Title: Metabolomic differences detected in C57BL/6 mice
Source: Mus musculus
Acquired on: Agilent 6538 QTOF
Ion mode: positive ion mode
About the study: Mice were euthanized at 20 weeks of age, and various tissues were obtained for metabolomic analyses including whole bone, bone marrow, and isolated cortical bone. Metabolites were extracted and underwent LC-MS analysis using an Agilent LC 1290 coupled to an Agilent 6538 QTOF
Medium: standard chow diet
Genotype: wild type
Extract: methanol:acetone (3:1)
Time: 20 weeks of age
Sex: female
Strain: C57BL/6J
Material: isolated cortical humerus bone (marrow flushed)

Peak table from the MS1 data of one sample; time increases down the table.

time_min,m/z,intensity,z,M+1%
23.10,1076.772,1.3e3,-,-
23.12,231.058,2.1e3,-,-
23.12,240.230,1.8e3,-,-
23.14,106.955,2.7e3,-,-
23.14,213.007,1.8e3,-,-
23.14,296.990,1.7e3,-,-
23.14,172.089,1.6e3,-,-
23.14,412.851,1.5e3,-,-
23.16,1074.742,2.4e3,-,-
23.16,709.819,2.1e3,-,-
23.16,505.860,1.4e3,-,-
23.16,153.116,1.3e3,-,-
23.19,488.867,7.0e3,-,-
23.19,1058.778,1.9e3,-,-
23.19,165.009,1.3e3,-,-
23.21,226.158,8.8e3,-,-
23.21,802.797,2.9e3,-,-
23.21,410.847,2.8e3,-,-
23.21,829.814,1.9e3,-,-
23.21,269.985,1.9e3,-,-
23.21,777.808,1.8e3,-,-
23.21,233.072,1.3e3,-,-
23.23,718.845,2.2e3,-,-
23.23,928.731,1.6e3,-,-
23.23,635.874,1.5e3,-,-
23.23,149.115,1.3e3,-,-
23.26,886.759,2.8e3,-,-
23.26,298.971,2.6e3,-,-
23.26,1049.753,1.6e3,-,-
23.26,956.744,1.6e3,-,-
23.26,199.125,1.4e3,-,-
23.26,609.871,1.3e3,-,-
23.28,354.892,2.6e3,-,-
23.28,389.243,1.8e3,-,-
23.28,1090.720,1.7e3,-,-
23.30,352.890,7.9e3,-,-
23.30,556.856,7.6e3,1,20
23.30,295.087,3.1e3,-,-
23.30,682.794,3.0e3,-,-
23.30,1168.734,2.7e3,1,50
23.30,818.770,2.3e3,-,-
23.30,1024.730,1.5e3,-,-
23.32,295.147,2.8e3,-,-
23.32,126.973,1.8e3,-,-
23.35,692.827,8.6e3,-,-
23.35,530.847,2.4e3,-,-
23.35,369.258,2.2e3,-,-
23.35,771.845,2.2e3,-,-
23.35,228.954,2.1e3,-,-
23.35,829.804,1.8e3,-,-
23.35,273.160,1.7e3,-,-
23.35,410.854,1.6e3,-,-
23.37,744.839,6.3e3,-,-
23.37,830.796,3.1e3,-,-
23.37,490.861,3.0e3,-,-
23.37,447.894,2.8e3,-,-
23.37,269.991,2.2e3,-,-
23.37,310.303,1.7e3,-,-
23.37,650.852,1.4e3,-,-
23.39,240.230,2.3e3,-,-
23.39,1022.731,1.8e3,-,-
23.39,282.271,1.6e3,-,-
23.39,410.847,1.6e3,-,-
23.39,568.886,1.4e3,-,-
23.39,541.882,1.3e3,-,-
23.41,624.837,7.8e3,-,-
23.41,558.852,2.9e3,-,-
23.41,923.805,2.6e3,-,-
23.41,1170.733,1.7e3,-,-
23.41,121.964,1.5e3,-,-
23.44,420.882,9.4e3,-,-
23.44,1246.746,3.5e3,-,-
23.44,1168.734,2.9e3,-,-
23.44,1102.743,1.8e3,-,-
23.44,163.125,1.4e3,-,-
23.46,896.785,6.4e3,1,35
23.46,948.804,4.1e3,-,-
23.46,1100.747,4.0e3,-,-
23.46,990.789,2.2e3,-,-
23.46,610.902,1.8e3,-,-
23.46,745.845,1.7e3,-,-
23.46,447.283,1.6e3,-,-
23.46,682.803,1.5e3,-,-
23.46,1117.729,1.4e3,-,-
23.48,540.878,9.3e3,-,-
23.48,676.854,7.5e3,1,20
23.48,880.817,3.8e3,-,-
23.48,938.769,3.1e3,-,-
23.48,116.102,2.7e3,-,-
23.48,1236.721,2.6e3,1,50
23.48,922.802,2.4e3,-,-
23.48,761.829,1.9e3,-,-
23.48,1210.719,1.9e3,1,51
23.48,1034.758,1.8e3,-,-
23.48,1048.745,1.5e3,-,-
23.48,776.800,1.5e3,-,-
23.48,438.194,1.4e3,-,-
23.48,1184.711,1.3e3,-,-
23.48,1075.764,1.3e3,-,-
23.50,227.950,6.0e3,-,-
23.50,964.773,5.0e3,1,31
23.50,626.838,2.9e3,-,-
23.50,1314.734,2.6e3,1,35
23.50,802.788,2.1e3,-,-
23.50,394.883,1.6e3,-,-
23.50,218.103,1.5e3,-,-
23.50,1450.705,1.4e3,-,-
23.50,908.822,1.3e3,-,-
23.53,404.912,7.2e3,-,-
23.53,116.106,3.1e3,-,-
23.53,1006.758,2.5e3,-,-
23.53,802.797,2.5e3,-,-
23.53,1152.764,2.3e3,-,-
23.53,635.874,2.0e3,-,-
23.53,940.801,1.8e3,-,-
23.53,872.819,1.8e3,-,-
23.53,1372.695,1.6e3,-,-
23.53,1247.748,1.4e3,-,-
23.53,203.061,1.3e3,-,-
23.55,1042.790,6.8e3,1,23
23.55,828.802,6.7e3,-,-
23.55,1110.775,5.6e3,1,27
23.55,213.144,2.6e3,-,-
23.55,369.252,2.0e3,-,-
23.55,1304.705,1.9e3,-,-
23.55,1059.778,1.8e3,-,-
23.55,1101.756,1.5e3,-,-
23.55,311.923,1.3e3,-,-
23.57,760.812,8.8e3,-,-
23.57,1142.730,2.7e3,-,-
23.57,682.794,2.1e3,-,-
23.57,609.871,1.5e3,-,-
23.57,1086.813,1.4e3,-,-
23.57,1278.705,1.4e3,-,-
23.57,908.809,1.3e3,-,-
23.57,172.089,1.3e3,-,-
23.60,974.801,8.4e3,1,25
23.60,812.830,4.4e3,-,-
23.60,888.754,1.7e3,-,-
23.60,600.835,1.4e3,-,-
23.60,668.862,1.4e3,-,-
23.60,1179.763,1.4e3,-,-
23.60,1076.774,1.4e3,-,-
23.60,1226.699,1.4e3,-,-
23.62,762.809,3.1e3,-,-
23.62,298.965,3.0e3,-,-
23.62,1016.790,3.0e3,-,-
23.62,1382.719,2.0e3,-,-
23.62,1220.754,1.6e3,-,-
23.62,950.833,1.4e3,-,-
23.62,315.181,1.4e3,-,-
23.62,1288.734,1.4e3,-,-
23.62,343.216,1.4e3,-,-
23.62,772.850,1.3e3,-,-
23.64,870.780,2.8e3,-,-
23.64,786.826,2.5e3,-,-
23.64,1084.776,2.3e3,-,-
23.64,499.894,2.0e3,-,-
23.64,369.258,1.7e3,-,-
23.64,732.862,1.5e3,-,-
23.64,388.935,1.3e3,-,-
23.64,840.834,1.3e3,-,-
23.66,1178.760,4.2e3,-,-
23.66,1032.763,4.1e3,1,40
23.66,898.785,2.4e3,-,-
23.66,693.834,2.2e3,-,-
23.66,966.773,2.0e3,-,-
23.66,317.116,1.9e3,-,-
23.66,800.848,1.7e3,-,-
23.66,936.822,1.5e3,-,-
23.66,1194.747,1.5e3,-,-
23.66,355.272,1.5e3,-,-
23.69,310.303,2.0e3,-,-
23.69,1126.760,1.6e3,-,-
23.71,431.913,2.8e3,-,-
23.71,704.861,1.5e3,-,-
23.71,190.044,1.5e3,-,-
23.73,447.901,2.4e3,-,-
23.73,189.134,2.1e3,-,-
23.73,460.919,1.8e3,-,-
23.73,432.911,1.3e3,-,-
23.78,217.103,9.3e3,-,-
23.78,176.141,4.9e3,-,-
23.78,126.969,2.1e3,-,-
23.78,169.168,1.9e3,-,-
23.78,734.802,1.8e3,-,-
23.78,746.881,1.6e3,-,-
23.78,1238.721,1.3e3,-,-
23.80,802.788,1.9e3,-,-
23.80,144.133,1.4e3,-,-
23.82,907.817,2.2e3,-,-
23.82,337.097,1.8e3,-,-
23.82,163.130,1.7e3,-,-
23.82,170.959,1.6e3,-,-
23.82,514.872,1.3e3,-,-
23.85,610.910,1.9e3,-,-
23.85,1058.774,1.7e3,-,-
23.85,596.894,1.5e3,-,-
23.85,761.820,1.4e3,-,-
23.85,306.158,1.3e3,-,-
23.87,567.891,1.5e3,-,-
23.87,829.804,1.3e3,-,-
23.89,437.190,4.7e3,-,-
23.89,289.119,2.9e3,-,-
23.89,268.257,2.2e3,-,-
23.89,718.835,1.7e3,-,-
23.91,540.887,7.4e3,-,-
23.91,499.894,1.5e3,-,-
23.94,447.290,1.4e3,-,-
23.96,162.992,5.5e3,-,-
23.96,453.164,2.3e3,-,-
23.96,273.160,1.6e3,-,-
23.96,844.773,1.3e3,-,-
23.96,368.423,1.3e3,-,-
23.98,437.183,4.6e3,1,35
23.98,240.230,1.9e3,-,-
23.98,703.865,1.8e3,-,-
24.00,163.125,1.7e3,-,-
24.00,776.790,1.5e3,-,-
24.00,530.855,1.4e3,-,-
24.03,829.814,1.3e3,-,-
24.05,120.983,6.4e3,-,-
24.05,166.128,4.7e3,-,-
24.05,228.954,1.9e3,-,-
24.05,666.822,1.9e3,-,-
24.05,113.105,1.4e3,-,-
24.07,240.171,1.7e3,-,-
24.07,976.807,1.3e3,-,-
24.10,295.936,1.5e3,-,-
24.10,238.949,1.5e3,-,-
24.10,800.857,1.4e3,-,-
24.10,144.137,1.3e3,-,-
24.12,298.965,3.5e3,-,-
24.12,980.754,1.4e3,-,-
24.14,514.872,1.4e3,-,-
24.16,190.044,1.5e3,-,-
24.19,333.150,1.4e3,-,-
24.19,165.143,1.3e3,-,-
24.21,269.991,2.4e3,-,-
24.21,446.886,1.7e3,-,-
24.21,368.423,1.7e3,-,-
24.23,162.996,6.1e3,-,-
24.23,282.271,1.8e3,-,-
24.23,190.039,1.7e3,-,-
24.28,163.125,2.2e3,-,-
24.28,802.788,1.6e3,-,-
24.28,188.141,1.3e3,-,-
24.30,610.910,1.7e3,-,-
24.32,176.062,5.7e3,-,-
24.32,744.848,2.8e3,-,-
24.34,166.128,3.1e3,-,-
24.34,447.901,2.0e3,-,-
24.34,282.277,1.6e3,-,-
24.37,116.102,1.7e3,-,-
24.37,228.954,1.5e3,-,-
24.37,306.158,1.4e3,-,-
24.39,582.856,1.4e3,-,-
24.41,355.272,1.4e3,-,-
24.41,367.030,1.3e3,-,-
24.46,404.905,3.9e3,-,-
24.48,786.826,1.4e3,-,-
24.48,447.283,1.4e3,-,-
24.50,162.992,6.4e3,-,-
24.50,219.054,1.3e3,-,-
24.50,706.885,1.3e3,-,-
24.53,114.088,1.5e3,-,-
24.55,369.252,1.9e3,-,-
24.59,162.996,6.3e3,-,-
24.59,163.130,1.7e3,-,-
24.59,802.778,1.6e3,-,-
24.59,446.879,1.3e3,-,-
24.62,106.952,1.9e3,-,-
24.64,635.874,1.3e3,-,-
24.66,165.135,1.4e3,-,-
24.69,608.875,4.2e3,-,-
24.75,355.279,1.3e3,-,-
24.75,732.862,1.3e3,-,-
24.78,176.062,5.8e3,-,-
24.78,298.971,3.6e3,-,-
24.82,666.804,1.3e3,-,-
